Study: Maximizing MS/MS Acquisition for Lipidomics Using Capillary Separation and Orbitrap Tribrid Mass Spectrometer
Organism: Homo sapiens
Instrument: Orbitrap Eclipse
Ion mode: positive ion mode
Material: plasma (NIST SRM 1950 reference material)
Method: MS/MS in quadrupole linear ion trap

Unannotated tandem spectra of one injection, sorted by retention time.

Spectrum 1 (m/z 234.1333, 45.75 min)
intense:
111.0571,154.9841,173.0270,217.0830
moderate:
54.9721,57.0140,82.9291,100.9870,114.0220,117.0450,122.0650,129.0190,146.9660,159.9720,178.0570,199.0771,206.2281,215.9860

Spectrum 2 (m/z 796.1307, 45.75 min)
intense:
103.0300,183.8160,184.1190,384.0091,510.7270,525.8240,541.8140,553.0150,584.7910,737.3491
moderate:
328.7230,348.3510,349.2210,426.7300,469.3480,552.6480,634.0160,779.1150

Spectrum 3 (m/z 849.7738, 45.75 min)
intense:
549.4200,550.4530,552.6320,576.6150,578.5800,849.7631
moderate:
95.1171,121.0830,137.1810,184.0530,210.9380,239.1091,265.2231,550.8820,575.6860,577.6810,599.3130,604.5820

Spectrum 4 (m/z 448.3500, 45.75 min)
intense:
57.0300,70.9590,99.0490,149.0090,149.9560,167.0391,362.0020
moderate:
72.8890,74.9361,88.0750,90.9530,102.1420,223.8560,320.8800,344.2190,359.7760,361.0020,362.4120

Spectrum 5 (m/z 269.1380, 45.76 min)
intense:
98.9700,100.0380
moderate:
54.9151,55.9120,71.0500,80.9921,85.0620,87.9961,94.9901,96.9240,98.0730,154.9401,158.1140,168.1110,200.1311,228.0520,252.1050,253.1621

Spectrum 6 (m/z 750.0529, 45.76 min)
intense:
88.0561
moderate:
74.1060,510.8830,620.4630,621.0330
faint:
89.0780,102.1060,356.6730,391.8210,428.7760,438.8090,455.7021,470.6560,481.0710,499.8740,511.8450,665.9720,686.3450

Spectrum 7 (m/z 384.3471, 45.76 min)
intense:
356.6840,384.3480
moderate:
58.9621,102.1110,338.1841
faint:
68.9571,94.9960,202.1301,321.2870

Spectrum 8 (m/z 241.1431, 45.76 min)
intense:
55.0130,56.9301,69.0050,71.0280,81.0100,83.1070,97.0670,105.0420,109.0210,120.9510,124.9490,181.0580,199.0470,223.0201
moderate:
106.9891,114.1110,157.0051,185.0981

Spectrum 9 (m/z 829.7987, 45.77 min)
intense:
523.5190,570.5920
moderate:
184.0090,225.2190,646.4880
faint:
82.9980,109.0341,272.2910,523.1140,570.0991,770.6180

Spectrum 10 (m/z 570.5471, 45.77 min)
intense:
67.0940,69.0051,71.0280,81.0421,82.9470,85.0290,95.0230,96.9830,109.0980,111.0630,123.0440,133.0771,135.1810,137.1620,254.2330,272.2090
moderate:
88.9901,299.2131

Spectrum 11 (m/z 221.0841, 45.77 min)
intense:
148.9361
moderate:
57.0330,72.9831,75.0000,91.0500,92.9940,95.0330,109.0730,177.0190,209.0380
faint:
44.9080,111.0831,121.0490,135.0740

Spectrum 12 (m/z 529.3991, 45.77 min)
intense:
102.0751,104.0680,184.0410
moderate:
103.1370,511.1760,511.5651
faint:
86.0500,258.1520

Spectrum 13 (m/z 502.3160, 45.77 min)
intense:
88.1060
moderate:
73.9980,308.2581
faint:
102.1190,123.0031,209.2201,359.2410,372.1541,412.4250

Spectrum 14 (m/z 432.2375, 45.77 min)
intense:
119.0790,135.1120
moderate:
88.0821,99.0710,159.0670,167.1570,281.1380,355.1651,360.2961,360.9951,415.1441
faint:
71.0331,74.0420,89.0910,128.9800,132.9731,345.8180,362.1790

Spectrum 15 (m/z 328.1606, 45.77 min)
intense:
99.0150,221.0430,225.0620,239.1241
moderate:
56.9530,72.9850,88.0970,91.0860,102.0670,111.0390,154.0670,233.1400,233.8860,234.2250
faint:
70.9020,84.9040,164.0980,286.0120

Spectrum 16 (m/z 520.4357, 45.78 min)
intense:
104.0871,184.0780
moderate:
74.0500,86.0890,87.9750,90.9110,107.0920,148.9761,159.0091,167.1911,239.1390,264.3080,282.1650,299.0480,300.0610,383.0020,502.4070,503.3170

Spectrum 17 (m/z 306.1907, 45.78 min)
intense:
88.0721,99.0700
moderate:
54.9310,73.0451,112.9840,164.0351
faint:
88.9941,168.1221,189.9830,219.0840,264.0291

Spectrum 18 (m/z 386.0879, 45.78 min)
intense:
225.0650,226.0340,357.7910
moderate:
73.0230,74.0900,91.0160,99.1090,149.0050,168.0390,218.9640,221.0810,222.1060,238.9651,240.0360,245.0680,262.9160,296.0570,300.0320

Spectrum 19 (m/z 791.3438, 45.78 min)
intense:
184.1080,314.2961,315.3670
moderate:
86.0880,102.0301,120.9690,184.9231,521.4660,651.4500,775.3450
faint:
69.0061,141.9860,309.3280,426.8610,484.3470,493.8011,523.2430,704.2050

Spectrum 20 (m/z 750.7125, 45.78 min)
intense:
88.0141
moderate:
361.1771,626.5851,631.0071
faint:
100.1180,146.9590,184.1220,203.1660,285.7900,364.1610,387.2950,390.1180,466.7730,485.3021,508.8870,525.7450,609.6791,663.3500

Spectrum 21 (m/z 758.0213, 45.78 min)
intense:
183.9870,299.0670
moderate:
91.0171,239.0570,356.6690,359.0220,384.7800,414.9670,426.7380,429.1400,525.7610,553.0380
faint:
149.0490,166.9720,224.9430,355.2421,400.8600,510.7970

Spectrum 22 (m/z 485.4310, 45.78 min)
intense:
58.9621,102.1151,202.1011
moderate:
85.0541,103.0770,204.9650,356.7740,357.3360,357.7780,358.2360,370.7331,373.6950,374.1130,384.6931,401.3971,401.9200,429.1711,429.7030

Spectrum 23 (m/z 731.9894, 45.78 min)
intense:
74.1051,101.9911,184.1861,426.6650,484.0400,510.7990,542.7870,549.7271,578.7531,579.0580,616.8950,655.8591,715.7930
moderate:
415.8650,469.0000,508.0471,514.8121,537.0251

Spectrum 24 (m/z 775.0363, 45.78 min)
intense:
314.3720,315.3420,383.9050,425.8230,467.7650,482.7161,509.9330,513.7290,541.9880,577.8961,605.0071,714.9811
moderate:
399.7340,424.7390,440.8980,525.0120,563.8680,590.8560

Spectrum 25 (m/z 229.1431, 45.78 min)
intense:
100.0421
moderate:
54.9491,69.0770,88.0451,114.0360,115.0250,142.1200
faint:
57.0030,105.0810

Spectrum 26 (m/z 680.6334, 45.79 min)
intense:
312.2370,430.8521,495.2140,495.5480,551.3181,551.8231,556.9750,607.4570,607.8580,663.4011
moderate:
217.1241,388.8470,402.9021,411.2961,487.7070,514.8140,530.0850,662.3900

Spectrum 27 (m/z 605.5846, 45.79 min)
intense:
605.5831
moderate:
69.0940,71.0730,81.0470,82.9510,97.0331,109.0240,121.1220,123.0830,135.1170,265.1910,299.2620,346.3400,570.5391
faint:
67.0010,137.0590,151.1421,563.7491

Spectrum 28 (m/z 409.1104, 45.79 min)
intense:
229.1151,271.0191,391.1481
moderate:
56.9840,68.9830,100.9630,113.0891,121.1261,196.9591,238.8680,243.3070,339.2870,349.2531,353.1420,357.0200,357.9750,382.8260,392.2711

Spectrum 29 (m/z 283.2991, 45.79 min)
intense:
88.0871,142.0741
moderate:
54.9380

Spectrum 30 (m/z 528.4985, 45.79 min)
intense:
102.0490,103.1140,104.0560,184.0070
moderate:
84.9870,123.1371,511.4271
faint:
56.9910,86.0820,88.0940,346.3850

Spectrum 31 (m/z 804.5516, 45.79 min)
intense:
184.1020,621.5520,745.4360
moderate:
86.0590,146.9870,495.3051,599.6160
faint:
84.0131,123.0401,125.1470,135.1710,313.0270,441.0231,551.3430,581.5320,620.8510,663.4731,745.9811

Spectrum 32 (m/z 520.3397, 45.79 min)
intense:
102.0910,104.1360,184.0590
moderate:
73.9470,85.9931,88.0820,149.0400,167.1120,264.2121,285.0860,299.1141,502.1620,502.5810
faint:
59.9300,161.1700,211.9370,355.1320,474.3540

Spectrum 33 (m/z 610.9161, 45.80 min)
intense:
285.1230,355.0421,355.8351,356.2460
moderate:
73.0140,91.0250,221.0230,239.0560,240.0091,285.9000,298.9420,300.0330,400.7330,426.7761,441.7621,468.7550,510.9740,514.7570

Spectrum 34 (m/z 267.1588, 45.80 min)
intense:
57.0271,109.1390,123.0700,147.1571
moderate:
69.0241,71.0690,81.0070,85.0830,95.0771,97.0611,98.9420,107.1300,137.0770,149.0141,150.9940,165.0580,207.0490,249.0990

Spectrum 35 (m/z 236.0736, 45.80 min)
intense:
56.9431,58.0131,95.0720,104.0770,140.9131,180.0840,219.0840
moderate:
45.0080,59.0491,73.9410,77.1071,104.9910,107.0470,133.1210,176.0301,179.1350,193.8051,218.1481

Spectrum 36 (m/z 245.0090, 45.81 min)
intense:
54.9650,56.0270,56.9880,83.0440,95.0290,99.0010,118.9140,143.0591,144.9690,160.9200,162.9301,185.0910,217.0121
moderate:
121.0461,133.0590,171.0070,218.9490,227.1010

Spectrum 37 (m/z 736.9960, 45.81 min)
intense:
102.0750,426.8830,510.8280,511.2440,525.7720,552.8490,584.9410,659.0031
moderate:
74.0350,403.1590,440.8010,442.0211,469.1871,482.8450,484.3870,537.6260,540.2090,598.9700

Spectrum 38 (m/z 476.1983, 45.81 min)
intense:
88.0110,142.0400
moderate:
149.0260,150.0740,202.2450,222.0730,224.1020,225.9890,227.0360,239.1250,239.9800,240.9570,297.1230,298.0840,299.9980,300.9320,302.1570,371.9870

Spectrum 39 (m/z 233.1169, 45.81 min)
intense:
56.9420,58.9780,121.0380,175.0201
moderate:
82.9520,93.0120,104.9640,119.0290,135.0801,149.1150,159.0800,160.9271,173.0311,176.9341,178.0641,186.8830,205.0880,215.1281

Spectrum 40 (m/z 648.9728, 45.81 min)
intense:
356.9641,371.7130,398.4691,398.9330,422.7990,440.8330,455.7001,456.1220,464.7840,483.3961,506.8521,521.7180,522.1840,548.5370,549.0771
moderate:
396.9190,413.6571,482.9160

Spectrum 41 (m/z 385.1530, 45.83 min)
intense:
72.9861,91.0310,148.9751,167.0730,223.0280,225.0820,225.9660,227.0670,239.1140,241.0520,298.0920,301.0250,358.8241
moderate:
74.0641,221.0140,229.0540,240.0700,297.2310

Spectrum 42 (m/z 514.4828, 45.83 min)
intense:
88.1100,89.0881
moderate:
371.6810,384.8900,385.6750,399.4390,399.7480,400.1561,427.8260,431.8051
faint:
102.1210,375.6861,386.0840,398.6660,441.6960

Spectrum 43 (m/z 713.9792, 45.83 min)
intense:
354.6960,382.8011,397.8440,424.6950,466.9320,481.9280,508.8890,512.8340,540.8160,576.9140,589.8591,604.1230
moderate:
425.0890,439.9370,520.8500,534.9661,561.8500,562.9350

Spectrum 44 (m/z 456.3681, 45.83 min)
intense:
102.1001
moderate:
58.9850,85.1191,88.9120,231.1520,232.2451,306.2740,357.0331
faint:
80.9880,120.9300,137.0781,167.0400,356.2170,358.7780,372.6910,411.2110,414.1110,420.2950

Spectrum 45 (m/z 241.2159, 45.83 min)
intense:
54.9080,56.9400,67.0360,69.0370,70.9500,73.0201,81.0550,83.0371,105.0060,109.0571,111.1050,124.9910,156.9470,185.0480,194.9831,213.1630,223.0780
moderate:
199.1120

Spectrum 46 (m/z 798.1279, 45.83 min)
intense:
102.0560,184.0300,555.0390
moderate:
103.1281,373.9880,429.4201,437.5260,458.0811,470.8960,527.5230,534.4520,552.4210,555.5540,578.3561,589.6900,590.8750,618.1421,690.6670

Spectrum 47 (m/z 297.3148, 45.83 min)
intense:
56.9500,225.0560,227.0150
moderate:
54.9691,68.9840,71.0740,73.0250,81.0151,83.0720,85.0581,91.0930,93.0211,97.0851,111.0760,225.9910,229.0351,281.1390,283.1300

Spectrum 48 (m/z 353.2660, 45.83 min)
intense:
54.9850,57.0170,58.9050,69.0510,71.0350,80.8750,83.1080,97.0880,99.0170,100.1070,121.1571,122.9901,177.1840,205.0761,227.1730,230.1351,233.0051,292.9751

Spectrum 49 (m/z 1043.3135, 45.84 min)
intense:
356.6581,426.6931,468.7830,510.9290,525.9741,552.9941
moderate:
383.8260,384.8840,399.6990,426.9980,441.1360,441.7480,482.9430,483.8000,485.0390,509.9471,585.1550,699.1160

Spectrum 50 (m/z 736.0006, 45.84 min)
intense:
74.0151,102.0690,468.0100,551.9970,583.7280,657.8030
moderate:
88.0630,251.0530,425.7891,440.9711,469.8300,509.7161,524.9880,565.7940,618.8660,658.1660,672.1351,718.0840

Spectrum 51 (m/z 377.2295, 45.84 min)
intense:
102.1280
moderate:
105.1150,128.9550,185.0211,308.0101,318.2490,336.2020
faint:
60.0260,70.9311,85.0880,179.0910,223.2091

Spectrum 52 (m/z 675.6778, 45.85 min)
intense:
369.4200,383.8250,425.8340,467.8871,510.0230,524.9340,552.0400
moderate:
135.0770,147.1540,161.0880,184.0480,355.7331,382.6920,384.7780,399.6580,441.0660,482.9060,583.9370

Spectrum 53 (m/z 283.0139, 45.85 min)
intense:
142.0271

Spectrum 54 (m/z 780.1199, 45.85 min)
intense:
86.0290,88.1060,184.0790,575.5621,597.5610,721.6100
moderate:
146.8680,424.9661,439.7210,466.9310,514.9440,522.9690,523.8110,550.8890,567.9340,583.0160,586.7980,609.9010

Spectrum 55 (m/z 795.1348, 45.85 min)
intense:
102.1161,183.9971
moderate:
74.0741,103.0910,337.1160,511.0461,551.9110,552.2150,552.9560,556.6080,583.9951,716.9481,747.5170,777.9440
faint:
123.0081,399.9001,414.6930,613.2170

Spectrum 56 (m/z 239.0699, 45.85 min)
intense:
44.9200,57.0250,72.9320,89.0550,91.0550,104.9980,123.0770,221.0750
moderate:
58.9571,70.9850,81.0331,94.9710,97.0270,108.9930,133.0310,162.9760,197.1020,211.1020

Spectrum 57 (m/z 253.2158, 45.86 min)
intense:
56.9620,69.0430,81.0771,83.0141,95.0860,98.9840,109.0830,123.1180,141.0420,178.9910,197.0621
moderate:
85.0900,97.0281,147.0621,155.0971,207.0610,217.1111,235.1861

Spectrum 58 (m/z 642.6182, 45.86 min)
intense:
74.0470,95.0171,102.1121,135.0331,341.2910,369.1470,607.7170
moderate:
159.9611,160.9210,244.9991,257.2150,274.1450,326.0851,358.9460,370.7880,371.2970,423.2991,600.6840

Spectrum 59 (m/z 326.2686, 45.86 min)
intense:
56.9440,59.0350,71.0721,88.0300,89.0241,241.9901
moderate:
84.9430,95.0651,117.0071,121.0830,137.1471,147.1490,164.9500,175.1540,183.0260,266.2580,283.9991,308.2100

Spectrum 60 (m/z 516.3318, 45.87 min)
intense:
85.1110,89.1050,119.0560,327.2880,355.3110
moderate:
57.0060,73.9411,101.8490,134.9810,155.1640,180.9200,281.0701,316.1711,415.2550,445.1820,455.1350,456.3070,467.1330

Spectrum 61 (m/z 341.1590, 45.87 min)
intense:
72.9820,91.0660,99.0500,324.9310
moderate:
55.0041,56.9881,70.9611,81.1060,83.0460,95.0220
faint:
68.9981,109.0691,269.1710

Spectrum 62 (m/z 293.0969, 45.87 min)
intense:
101.0021,123.0611
moderate:
57.0041,58.9720,71.0810,121.1431,148.9471,196.9530,209.0310,237.0060,275.0240
faint:
80.9820,92.8650,95.0580,107.0200,135.1781,167.0201,232.9310

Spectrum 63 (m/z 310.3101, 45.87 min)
intense:
57.0210,58.9300,68.9900,97.1120,100.9611
moderate:
54.9550,71.0561,81.0030,111.0380,120.9030,123.1400,128.1170,135.1010,149.1050,251.0281,265.1650,275.2060,293.2421

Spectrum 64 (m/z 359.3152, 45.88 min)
intense:
98.9930,100.0860
moderate:
54.9070,56.9600,71.0420,83.0410,85.0740,95.0451,97.0360,109.0670,176.9700,270.0920
faint:
81.0970,90.9520,207.0560,225.1690,226.0070,341.0461

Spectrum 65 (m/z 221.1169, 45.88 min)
intense:
72.9800,73.9731,91.0040,92.0321
moderate:
54.9730,56.9231,87.0120,138.0170,152.0071,161.9120,164.9580,166.0970,180.0460,194.1430,207.9911
faint:
58.9630,75.9970,101.1060

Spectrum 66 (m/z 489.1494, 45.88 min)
intense:
74.0360,105.0060,122.9971,377.2451,411.0780,418.9580
moderate:
94.9060,119.0000,120.0520,149.0700,177.0181,235.0610,376.7010,400.9810,411.8581,416.1660,429.2381,471.3741

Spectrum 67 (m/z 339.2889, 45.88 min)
intense:
54.9551,56.9290,68.9870,71.0680,81.0420,83.0701,85.1021,95.0900,97.1161,98.1040,109.0990,111.1020,112.1370,125.1240,136.1540,283.1780,304.3550,322.2721

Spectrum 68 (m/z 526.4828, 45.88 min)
intense:
100.0310,102.0540,375.7201,526.4901
moderate:
88.9610,123.0261,132.9200,166.0950,202.2410,284.7120,327.3430,372.8830,376.3000,400.6920,401.0010,456.1460,456.8241,476.2790

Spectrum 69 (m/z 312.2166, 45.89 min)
intense:
56.9300,165.1950,221.1140,222.1190,225.0570,226.0860,239.0720,240.0150,249.1880,267.2061
moderate:
72.9650,91.0090,133.0930,147.0671,149.1020,151.1351,193.1190,277.2590

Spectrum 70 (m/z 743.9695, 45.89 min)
intense:
412.7960,427.7080,469.8520,496.9580,511.8970,538.9431,620.9221
moderate:
355.1940,384.3100,384.6600,399.7831,400.7761,441.6710,453.7780,454.9540,484.0330,525.8600,578.8260

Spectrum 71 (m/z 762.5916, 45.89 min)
intense:
184.0520,185.0390
moderate:
86.0901,186.0201,762.5900

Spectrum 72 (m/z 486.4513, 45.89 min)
intense:
59.8881
moderate:
285.0141,402.6750
faint:
140.8780,203.2260,374.9940,468.3581

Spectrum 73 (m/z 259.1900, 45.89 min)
intense:
57.0061,129.0220,133.1281,217.0571,259.1880
moderate:
95.0400,99.1031,101.0350,105.0950,109.1321,110.9780,119.0440,123.0510,148.9861,157.0301,160.9880,175.0251,185.0560

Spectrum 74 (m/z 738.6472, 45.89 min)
intense:
184.0880
moderate:
184.9931
faint:
86.0330,450.8091,492.8031,534.7350,535.1130,556.4940
